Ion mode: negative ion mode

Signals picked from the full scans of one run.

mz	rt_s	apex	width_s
453.789	1094	3.6e1	6
480.715	1094	1.4e1	5
190.873	1094	1.3e1	3
574.701	1094	9.1e0	4
183.019	1094	1.7e1	6
129.882	1094	1.2e1	3
219.880	1094	1.1e1	5
171.883	1094	1.0e1	6
103.923	1095	1.8e1	5
570.720	1095	4.6e1	6
568.709	1096	2.1e1	5
162.895	1096	1.5e1	11
134.987	1096	1.4e1	7
726.587	1096	8.1e0	4
336.862	1096	2.0e1	5
150.913	1096	1.4e1	5
160.902	1096	1.0e1	4
162.988	1097	1.1e1	7
560.665	1097	1.1e1	5
331.802	1097	1.0e1	4
128.934	1097	9.5e0	3
296.850	1097	8.4e0	5
352.863	1098	3.3e1	3
105.938	1098	9.1e0	2
420.789	1099	2.2e1	4
152.896	1099	2.1e1	6
424.787	1099	2.0e1	3
159.897	1099	1.0e1	6
134.990	1100	1.1e1	2
658.675	1101	1.0e1	2
496.720	1101	1.6e1	7
217.865	1102	4.6e1	13
352.862	1102	2.4e1	4
116.930	1102	1.8e1	4
453.780	1102	2.3e1	6
408.788	1102	1.4e1	6
206.976	1103	1.8e1	7
130.895	1103	1.0e1	5
145.934	1103	2.3e1	8
136.915	1104	8.4e0	8
